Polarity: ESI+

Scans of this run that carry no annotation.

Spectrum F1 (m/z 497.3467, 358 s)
184.0729 100
185.0753 16
205.0138 11
236.1488 36
247.2309 9
254.0469 12
269.1235 9
317.1585 8
353.7222 9
376.3995 8
379.8885 9
404.3075 8
447.8600 10
497.3416 74

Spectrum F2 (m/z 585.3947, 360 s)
178.1155 10
213.1476 11
238.1391 9
251.0037 11
275.0770 11
327.1945 10
367.2153 13
467.7300 10
485.0819 11
546.9571 15
556.2167 10
582.3138 12
582.3572 15
585.3993 100

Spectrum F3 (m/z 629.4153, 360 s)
107.0864 13
133.1033 8
168.1462 14
207.0653 11
213.1100 10
307.2796 12
345.2451 9
554.2719 9
570.7525 9
613.3680 11
620.2860 10
625.3577 9
627.3818 18
629.4236 100

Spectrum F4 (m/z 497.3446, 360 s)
86.0975 8
184.0721 57
185.0669 11
223.2113 9
236.1522 22
319.1301 9
433.1895 11
434.2973 9
473.2013 11
482.2719 9
490.6561 8
495.2752 10
495.3264 20
497.3487 100

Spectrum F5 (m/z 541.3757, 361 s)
99.1278 7
206.9551 7
266.0594 6
318.0988 7
345.0819 6
423.2716 9
459.3695 8
479.6969 6
495.0260 6
523.2391 8
538.8119 6
539.2567 8
539.3351 13
541.3705 100

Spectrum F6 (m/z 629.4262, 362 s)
315.6749 15
327.2566 9
337.2252 10
386.1935 8
507.2055 9
587.8396 9
592.3472 8
596.2416 9
604.9201 9
620.8606 8
626.3763 28
627.3072 10
627.3773 11
629.4216 100

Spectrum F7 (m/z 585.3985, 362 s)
143.1117 8
163.1173 7
171.0996 9
177.1102 7
197.0143 7
293.9851 7
383.0276 7
433.2006 8
437.2942 8
510.8304 9
545.1672 7
582.3478 7
583.2948 15
585.3971 100

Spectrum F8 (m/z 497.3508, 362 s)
103.9875 15
124.9998 23
133.0818 20
184.0767 100
186.0839 14
189.0982 14
236.1512 15
237.1718 24
327.1989 17
346.2214 16
351.1414 19
408.9833 24
417.1250 15
433.1964 23

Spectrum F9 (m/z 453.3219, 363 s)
81.0679 8
109.1087 8
139.0831 7
250.1576 8
307.2052 6
307.2643 6
361.9709 7
370.0181 11
386.6627 13
395.2590 8
407.7372 9
413.7910 7
451.4022 7
453.3221 100

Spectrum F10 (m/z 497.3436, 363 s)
124.9817 10
152.0026 8
177.0985 8
184.0744 36
193.1537 10
236.1582 17
277.0062 13
282.2835 9
366.9220 8
419.7245 14
451.2084 9
494.3997 10
495.2460 15
497.3438 100

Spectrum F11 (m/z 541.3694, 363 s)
125.0941 10
176.1016 9
219.2060 9
377.1920 10
459.1277 12
459.3175 9
485.7364 9
503.1684 8
521.6844 9
538.8664 9
539.0319 11
539.2717 9
539.3242 19
541.3715 100

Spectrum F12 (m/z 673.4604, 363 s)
99.0490 67
136.9168 60
228.9000 64
240.0261 74
271.2041 100
415.1685 67
443.9290 79
585.7933 67
601.7526 86
622.0448 62
669.1318 86
669.3986 67
670.3936 93
671.4833 71

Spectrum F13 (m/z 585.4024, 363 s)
200.1378 5
237.1181 5
237.1528 8
300.2852 5
331.6926 7
540.7894 5
556.5616 6
558.0275 5
577.9503 6
582.3607 8
583.0198 6
583.2786 8
583.3481 8
585.3955 100

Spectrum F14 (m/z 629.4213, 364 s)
182.1141 51
199.0815 51
309.2440 59
397.1729 59
401.3315 62
423.2473 51
443.0598 51
450.6654 55
452.3337 64
615.8019 66
617.3560 74
625.4011 68
626.3466 100
627.8840 92

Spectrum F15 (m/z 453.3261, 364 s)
99.0797 57
172.1254 70
228.9081 64
236.0897 53
239.1016 100
265.0661 51
276.2111 98
286.9489 74
356.1037 57
357.2537 62
366.1778 57
400.0607 64
450.7719 57
451.2744 81

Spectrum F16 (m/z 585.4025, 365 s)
95.0884 7
133.0834 8
189.0913 7
307.2680 8
315.1703 5
435.2612 6
449.1688 5
464.0570 6
521.0145 7
547.4024 7
569.3406 6
582.3571 8
583.3791 7
585.3947 100

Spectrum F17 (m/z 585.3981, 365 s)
135.1236 6
207.0572 6
277.2124 6
302.1499 5
331.2709 6
351.2868 6
415.1783 6
451.2028 7
473.0333 6
493.0831 5
558.0279 7
570.4164 6
583.3527 11
585.3961 100

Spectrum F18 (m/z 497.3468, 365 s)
184.0731 57
186.0802 7
225.1169 11
227.1305 7
271.2457 7
287.8432 7
313.2604 9
313.2914 8
375.1810 10
414.0893 7
417.2097 7
456.0511 10
495.2103 7
497.3452 100

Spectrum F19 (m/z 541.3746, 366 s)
81.0266 9
177.1177 10
217.9915 11
229.1959 8
279.2405 7
309.1277 7
323.1865 8
342.2194 8
356.0287 8
478.1138 7
538.7828 10
539.2490 16
539.3485 11
541.3705 100

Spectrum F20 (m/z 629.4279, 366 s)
89.0549 6
200.1443 6
254.1008 9
283.8895 7
306.9197 9
346.2595 6
361.2275 6
417.1678 9
618.8791 6
626.4273 6
627.2875 6
627.3707 7
627.4108 15
629.4242 100

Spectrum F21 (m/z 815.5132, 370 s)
207.0707 5
246.1120 6
262.2209 4
383.1117 5
463.2553 4
599.7912 7
621.4473 4
703.0447 4
781.1482 4
793.9954 5
794.9050 4
812.9780 8
813.6609 4
815.5099 100

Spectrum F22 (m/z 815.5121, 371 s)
95.0857 3
175.1060 4
215.1343 3
219.0406 3
247.1912 3
260.1292 3
325.1427 3
384.3456 3
599.3190 4
652.3815 3
730.3997 4
811.4698 3
812.4644 4
815.5129 100

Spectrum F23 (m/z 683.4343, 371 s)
184.0748 6
201.0731 6
245.2313 4
336.6673 5
525.3895 5
525.5491 7
583.8729 5
585.4879 5
597.3330 5
640.9960 4
649.4283 5
680.3006 6
680.4340 4
683.4346 100

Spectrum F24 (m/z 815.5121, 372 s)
117.0896 2
184.0710 3
221.0174 2
386.2148 2
582.8437 2
729.4058 6
730.4025 3
782.5917 2
811.5624 2
812.8289 3
812.9622 2
813.4160 2
813.5341 2
815.5130 100

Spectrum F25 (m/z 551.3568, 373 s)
97.0287 2
127.0185 3
199.1227 3
217.0868 2
235.1568 3
296.1234 2
319.0419 2
328.1866 3
339.2196 2
425.2177 2
461.2669 3
465.2410 4
485.3438 3
551.3540 100

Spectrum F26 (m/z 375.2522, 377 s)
131.0045 6
171.1089 5
191.0005 5
226.0291 6
235.0878 6
235.2024 5
236.8979 6
249.1620 8
250.1092 5
285.2304 5
294.8868 6
353.9470 5
373.2126 9
375.2500 100

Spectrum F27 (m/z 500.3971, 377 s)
89.0614 8
133.0887 8
177.1150 8
236.1496 52
237.1508 11
291.2339 12
359.2094 11
360.2151 12
393.1927 11
485.3490 23
497.3240 26
497.8201 23
498.3382 14
500.3920 100

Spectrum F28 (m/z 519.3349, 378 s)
124.0783 11
134.0914 11
135.1147 12
175.1004 11
178.1152 16
185.1118 10
188.1062 9
232.1357 11
233.0968 9
377.0010 14
516.3318 25
517.3188 15
517.3599 14
519.3297 100

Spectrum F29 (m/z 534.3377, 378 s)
133.0859 18
177.1124 7
215.0653 5
232.1299 10
447.5324 7
485.2598 6
502.0183 7
523.3616 6
523.8496 7
524.1000 6
531.3097 7
531.3877 42
532.3873 28
534.3368 100

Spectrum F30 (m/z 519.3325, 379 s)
133.0841 17
184.0722 10
251.0735 9
323.2576 18
371.6544 9
393.2832 9
410.2130 8
430.1994 9
497.2986 9
508.0420 8
516.3245 14
517.3093 11
517.3738 47
519.3327 100

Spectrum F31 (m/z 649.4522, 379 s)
107.0907 10
124.9888 10
177.1072 12
299.2226 10
305.2226 12
410.2603 13
616.4937 10
636.9489 10
639.6182 11
646.3898 12
646.8983 25
647.3924 13
647.4356 17
649.4500 100

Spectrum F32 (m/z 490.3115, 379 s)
89.0581 15
91.0779 7
133.0865 6
171.1403 6
210.1180 5
257.0450 5
402.7053 6
487.2935 10
487.3622 34
487.7881 5
487.8316 8
488.2958 8
488.3668 16
490.3128 100

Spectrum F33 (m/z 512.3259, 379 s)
91.0541 10
127.1461 10
133.0867 14
136.9205 10
297.1076 9
359.2370 9
392.3415 9
471.1901 9
475.8056 9
503.3566 11
508.3197 13
509.3244 20
509.8132 11
512.3229 100

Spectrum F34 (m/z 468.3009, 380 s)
89.0603 11
133.0876 6
144.0748 5
177.0806 6
199.1292 6
267.0670 5
283.1780 6
374.2284 5
457.2997 6
465.2793 7
465.3117 9
465.7979 10
466.3211 7
468.2957 100

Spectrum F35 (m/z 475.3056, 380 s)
251.0775 10
254.1122 13
367.2326 15
380.2709 10
397.1820 12
429.0432 10
429.2592 10
454.7752 12
464.8136 12
465.2181 16
472.7998 28
473.3438 100
473.7958 18
475.3068 94

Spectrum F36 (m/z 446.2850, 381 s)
81.0677 7
121.0713 7
133.0860 7
157.1021 7
172.0878 7
199.1283 9
252.1493 6
291.7357 6
410.3103 6
425.2416 7
443.3326 31
443.5215 6
444.3279 6
446.2826 100

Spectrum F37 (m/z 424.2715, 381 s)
89.0647 4
123.1178 3
133.0904 6
155.1009 7
163.0325 3
166.0862 4
250.9337 3
328.1967 4
347.3184 4
359.2474 4
421.7724 7
422.3605 4
422.7641 6
424.2737 100

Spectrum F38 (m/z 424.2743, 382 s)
109.1002 6
124.0853 5
125.1326 5
133.0700 5
177.1119 7
243.1752 6
267.1161 5
277.1158 6
329.2263 7
360.0428 5
379.6632 6
381.2594 5
413.7799 6
424.2727 100

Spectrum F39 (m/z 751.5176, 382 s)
162.1008 1
171.1371 2
184.0745 4
312.1316 2
368.2715 2
437.7886 2
446.0787 2
453.2624 2
607.2975 2
706.0622 1
735.3876 2
744.4335 1
749.4899 3
751.5181 100

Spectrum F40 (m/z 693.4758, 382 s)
89.0595 1
133.0860 2
134.0938 2
184.0720 2
327.1422 2
359.2472 2
385.2086 2
505.2946 2
657.9875 2
690.4026 3
691.3644 2
691.4245 2
691.7395 2
693.4741 100

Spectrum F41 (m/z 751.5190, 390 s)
169.1207 1
751.5175 100

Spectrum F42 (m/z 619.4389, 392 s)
243.9396 2
245.9383 3
247.9324 2
267.9418 2
289.9472 1
290.9259 1
331.9536 2
393.9700 2
455.9922 2
475.9927 2
477.9886 3
540.0048 7
558.0147 3
619.4395 100

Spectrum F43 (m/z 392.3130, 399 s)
85.1036 7
89.0620 6
133.0842 14
145.0974 9
151.0993 6
158.9956 5
195.1217 8
216.1085 5
335.0023 8
340.7343 7
366.2654 8
375.3076 8
377.3298 10
392.3103 100

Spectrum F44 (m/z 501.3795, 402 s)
87.0458 7
89.0596 12
107.0925 8
112.1270 7
169.0983 9
226.9473 7
269.9420 11
277.0815 10
366.9377 10
375.1953 9
417.2108 8
443.3331 13
499.7035 7
501.3743 100

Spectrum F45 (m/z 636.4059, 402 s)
89.0612 11
133.0832 13
169.0281 11
184.0702 24
185.0518 9
221.1325 10
243.1274 10
307.2748 10
573.2487 10
633.4533 100
633.9254 13
634.4438 69
634.6803 10
636.4072 96

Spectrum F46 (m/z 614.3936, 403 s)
89.0581 17
177.1108 9
221.1349 12
265.1673 11
270.3348 8
297.1425 9
462.4859 9
553.4271 8
595.3523 11
598.4691 11
603.4080 9
611.3998 10
612.3845 9
614.3971 100

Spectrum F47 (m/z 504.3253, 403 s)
89.0538 9
133.0865 7
142.0953 7
204.0465 8
207.0653 7
224.9770 10
251.0816 6
435.2336 6
459.3156 11
501.3321 18
501.3746 100
501.9474 9
502.3794 36
504.3285 71

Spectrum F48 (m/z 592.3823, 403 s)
133.0867 10
134.9657 7
169.2004 7
175.0921 7
177.1118 16
179.1297 8
221.1413 7
395.3699 7
555.8741 6
589.4302 100
589.8660 10
589.9012 7
590.4304 40
592.3746 65

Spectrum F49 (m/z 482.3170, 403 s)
85.0995 9
89.0615 25
111.1185 14
129.0847 10
133.0841 34
177.1153 30
191.1295 13
199.2019 10
235.1574 19
283.1720 26
316.9847 12
465.3745 25
479.3278 12
482.3162 100

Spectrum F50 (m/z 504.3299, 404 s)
85.1011 10
103.0378 11
132.0171 8
133.0833 15
217.1272 8
219.0565 9
272.1749 8
293.1850 9
327.2964 10
329.1713 9
501.3474 60
501.3789 100
502.3768 52
504.3272 99

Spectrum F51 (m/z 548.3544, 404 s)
89.0580 4
301.7216 7
323.7037 5
377.1389 4
468.9833 5
471.3622 4
487.3450 4
538.3189 4
545.0028 4
545.4051 58
545.8449 6
546.3691 8
546.4072 30
548.3503 100

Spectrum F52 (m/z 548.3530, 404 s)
89.0601 13
133.0889 7
188.1127 5
246.2041 4
247.1536 4
315.2834 4
486.2586 4
545.3694 26
545.4033 51
545.4825 6
545.8573 4
546.3459 7
546.4094 31
548.3505 100

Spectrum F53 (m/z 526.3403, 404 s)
89.0567 21
99.1196 6
133.0867 20
143.0928 7
177.1099 7
240.9997 6
316.2843 6
327.2097 11
426.2770 5
495.3031 5
509.3931 10
523.3214 7
524.2858 6
526.3423 100

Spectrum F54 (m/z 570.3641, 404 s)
89.0581 27
133.0850 9
135.1199 7
148.1000 7
177.1089 13
221.1335 11
283.1702 7
315.3250 7
534.3521 7
553.4277 17
553.4694 10
554.4360 9
568.3911 12
570.3656 100

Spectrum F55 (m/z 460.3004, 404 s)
131.0826 8
133.0873 14
177.1755 8
191.1769 7
308.2684 8
351.9763 9
398.6589 10
417.2272 9
457.2894 22
457.3174 32
457.3541 61
458.3169 23
458.3569 27
460.3037 100

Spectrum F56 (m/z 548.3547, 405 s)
133.0842 6
247.0932 5
352.7603 5
353.1253 6
392.1478 5
471.3764 6
494.0792 5
503.3251 6
545.2530 8
545.3994 41
545.8519 7
546.3557 6
546.4016 29
548.3528 100

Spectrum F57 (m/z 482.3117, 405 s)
89.0595 8
91.0704 8
133.0885 7
177.1152 6
199.1228 6
209.0765 8
239.1684 5
256.2134 5
283.1759 17
316.1921 7
430.8432 5
465.3708 7
480.3245 11
482.3154 100

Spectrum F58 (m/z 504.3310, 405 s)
133.0885 16
204.1530 9
217.1270 11
221.1317 11
301.2109 10
345.2441 9
474.2354 11
501.3409 34
501.8170 12
501.8850 11
502.3025 10
502.3561 20
502.3800 21
504.3284 100

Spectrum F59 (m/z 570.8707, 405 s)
89.0600 17
133.0809 13
158.9755 8
199.1257 7
294.7116 8
371.2180 10
381.1939 10
384.7143 9
420.7881 7
505.1542 10
553.4645 7
567.8649 7
568.8866 7
570.8697 100

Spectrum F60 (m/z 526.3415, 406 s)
87.0420 6
90.0675 7
133.0866 17
177.1120 6
233.0729 7
237.1882 6
265.2449 6
509.3998 13
514.0711 7
523.3363 8
523.4266 11
523.8367 7
524.6522 7
526.3411 100

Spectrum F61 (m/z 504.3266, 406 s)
87.0399 4
113.0575 4
133.0806 7
133.1075 4
165.1016 5
177.1232 4
221.1440 5
275.1131 4
470.2668 5
501.1676 4
501.3743 29
501.8278 7
502.3775 14
504.3266 100

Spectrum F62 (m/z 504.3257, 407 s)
89.0610 9
99.1154 3
133.0865 4
161.0585 3
175.1359 3
189.1665 3
327.2074 3
405.3269 3
501.3172 6
501.3768 44
501.8207 4
502.3373 7
502.3780 15
504.3290 100

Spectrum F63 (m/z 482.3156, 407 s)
83.0843 4
131.0846 5
133.0858 8
133.1156 5
183.2107 4
201.0393 5
223.0702 5
410.8669 4
418.2926 4
439.2698 4
465.3820 8
479.3152 4
479.8140 8
482.3122 100

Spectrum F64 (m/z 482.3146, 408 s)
89.0605 12
133.0686 4
133.0935 4
146.0962 3
155.1016 3
177.1121 5
223.0668 8
283.1741 9
330.9450 3
336.6959 3
377.2155 5
465.3911 4
479.2993 3
482.3149 100

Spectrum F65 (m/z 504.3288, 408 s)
79.0601 4
89.0584 10
117.0925 4
133.0836 10
164.1045 5
219.0365 4
225.0465 4
326.9288 4
437.2357 5
481.2602 6
501.3275 4
501.3729 18
502.3742 15
504.3277 100

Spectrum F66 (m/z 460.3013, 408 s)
85.0636 6
89.0577 14
133.0852 15
167.0592 7
207.0292 8
225.0427 10
272.2606 6
297.0912 7
414.0124 6
429.2997 7
457.2928 6
457.3531 26
458.3585 15
460.3011 100

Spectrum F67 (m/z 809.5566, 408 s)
159.1211 4
163.1042 4
240.0672 4
429.2067 3
461.5054 3
517.2681 3
523.2722 4
586.5411 3
658.4438 3
692.5978 4
805.4951 5
805.5370 4
807.4866 4
809.5597 100

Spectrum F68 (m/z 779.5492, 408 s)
114.9627 9
133.0859 5
283.2607 5
285.1711 5
296.2275 6
307.2600 7
415.2556 6
493.2755 7
535.2172 10
601.3853 7
705.5062 6
775.4722 5
775.5159 8
779.5505 100

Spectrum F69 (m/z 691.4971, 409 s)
85.1039 4
199.1419 6
224.0865 4
258.9192 4
355.1928 4
379.2624 6
409.9136 4
460.0320 4
687.9443 22
688.3219 4
688.4312 12
688.5153 4
688.9451 5
691.4989 100

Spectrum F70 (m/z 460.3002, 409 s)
89.0632 6
99.1121 4
112.1150 4
155.0953 4
177.1066 6
223.0676 13
224.0621 5
297.0761 8
299.0667 5
331.2310 4
457.3479 16
458.2946 6
458.3593 11
460.3005 100

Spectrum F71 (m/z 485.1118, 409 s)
89.0587 15
113.1314 5
133.0831 7
166.0817 6
177.1295 5
199.1330 6
386.9962 5
465.3761 10
466.3706 12
470.3060 4
482.3144 100
482.8205 36
483.3170 39
485.1152 53

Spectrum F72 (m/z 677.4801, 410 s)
97.0982 4
184.0699 5
396.2849 4
479.2080 3
514.2615 4
523.2847 3
600.3735 3
619.4922 3
644.0106 3
650.7248 3
675.3969 6
675.4874 7
675.8813 4
677.4811 100

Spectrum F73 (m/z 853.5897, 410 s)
171.1147 2
182.1511 4
271.0621 4
323.2266 3
329.2388 3
554.4261 3
568.3243 3
579.2392 3
613.3165 3
617.3736 4
719.3141 3
811.3846 4
851.5274 4
853.5901 100

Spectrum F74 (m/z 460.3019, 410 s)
89.0573 13
133.0831 7
196.0799 4
223.0623 7
281.0505 4
283.2605 4
297.0948 5
299.0628 5
435.0785 4
457.3077 10
457.3508 25
458.3184 4
458.3474 6
460.3021 100

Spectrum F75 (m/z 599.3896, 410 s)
85.1008 9
89.0637 13
113.1330 9
133.0888 19
166.0911 9
177.1122 15
235.1483 10
252.1724 8
258.2545 10
399.7716 9
595.7039 8
596.0073 9
597.8860 9
599.3859 100

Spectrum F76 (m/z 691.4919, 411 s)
177.1171 6
217.1049 4
227.1253 8
249.0571 4
393.2265 4
500.3269 4
537.9465 5
671.4100 5
684.4705 6
687.9456 9
688.4455 5
688.9521 7
689.4169 5
691.4967 100

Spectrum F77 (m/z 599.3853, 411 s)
89.0590 8
133.0875 10
157.1048 5
164.1033 4
205.1521 4
257.2566 5
284.2734 5
434.9370 5
577.9997 4
596.8555 7
596.9091 12
597.3812 9
597.8629 7
599.3859 100

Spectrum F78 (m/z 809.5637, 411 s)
179.1195 2
189.1156 2
208.0008 2
287.2120 2
343.1964 3
474.6825 2
503.2220 2
583.5753 2
711.0837 2
805.5946 3
805.9987 2
806.3542 2
807.4939 3
809.5589 100

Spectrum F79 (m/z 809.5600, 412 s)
112.1201 2
139.0694 2
322.1792 3
339.2017 3
339.2934 3
497.2118 2
564.3224 3
652.9406 3
685.9136 2
699.3640 3
712.8546 3
805.4741 3
807.5335 3
809.5605 100

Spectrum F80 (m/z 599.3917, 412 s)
155.0921 8
170.9636 8
186.1136 7
239.0996 7
257.2625 8
303.2136 8
307.2061 8
352.7421 7
382.7009 7
556.2167 8
597.2836 7
597.3801 27
597.4437 11
599.3864 100

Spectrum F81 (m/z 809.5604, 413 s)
131.1006 2
195.0762 2
233.1401 2
262.9218 1
487.2207 2
577.3734 2
585.3605 2
597.8224 2
681.0922 2
797.0524 1
803.5324 2
805.4844 3
806.5164 2
809.5571 100

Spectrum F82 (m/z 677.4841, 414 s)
283.2764 3
289.6808 3
323.8453 3
395.3726 2
481.0225 3
522.6490 2
637.0499 3
651.7441 3
660.0203 3
674.4048 4
674.9153 3
675.3730 7
675.9229 4
677.4808 100

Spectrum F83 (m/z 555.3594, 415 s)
87.0441 15
89.0623 4
184.0650 5
247.0532 5
346.1823 5
386.1334 5
455.2778 5
513.9582 4
526.3411 6
533.5482 5
552.8354 10
553.3459 22
553.8447 22
555.3603 100

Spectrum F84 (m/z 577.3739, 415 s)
89.0564 9
124.0799 6
133.0858 7
241.1364 5
283.2612 8
309.1975 7
417.3191 6
548.3644 5
574.3745 9
574.9078 5
575.3589 22
575.4137 19
575.8564 14
577.3765 100

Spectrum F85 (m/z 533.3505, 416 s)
80.0544 5
89.0588 9
117.0928 5
166.0872 7
173.0899 5
184.1145 5
254.1424 5
309.2781 9
492.0963 5
529.6499 4
531.3268 12
531.3728 16
531.8377 10
533.3507 100

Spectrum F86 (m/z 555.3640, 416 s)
89.0649 5
133.0895 7
175.1312 3
177.1075 5
183.2139 3
235.1494 5
509.9318 3
513.3248 3
525.7285 4
552.6676 5
552.9957 4
553.3503 16
553.8474 3
555.3591 100

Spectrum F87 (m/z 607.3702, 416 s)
89.0558 12
133.0848 14
279.8157 9
283.2625 41
284.2680 22
491.2721 9
573.7977 12
575.8440 10
600.3617 23
604.4457 67
605.3486 22
605.4296 14
605.7013 18
607.3683 100

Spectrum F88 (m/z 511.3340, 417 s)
89.0621 9
146.0912 6
155.0982 8
177.1098 8
286.1950 6
320.8819 7
403.8445 6
490.2992 6
497.2857 8
508.3227 7
508.6945 7
508.8252 16
509.3157 37
511.3360 100

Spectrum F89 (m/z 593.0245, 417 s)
89.0573 8
125.1351 7
133.0874 14
177.1116 6
210.1236 9
283.2640 23
562.3622 7
589.4275 86
590.4254 65
590.6889 10
591.0140 9
591.3936 10
591.4366 22
593.0246 100

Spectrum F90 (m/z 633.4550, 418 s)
89.0592 2
155.0966 1
177.1138 2
199.1276 1
204.0705 2
254.1647 2
283.2614 2
284.2673 3
445.2613 1
518.3234 2
537.3047 2
578.3612 2
617.3996 2
633.4553 100

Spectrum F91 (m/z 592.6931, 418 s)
87.0433 5
232.1282 4
254.1324 4
283.2642 12
473.2663 4
537.2956 4
542.9949 4
555.8607 3
589.3600 5
589.4268 100
590.4305 65
590.6825 5
592.6922 61
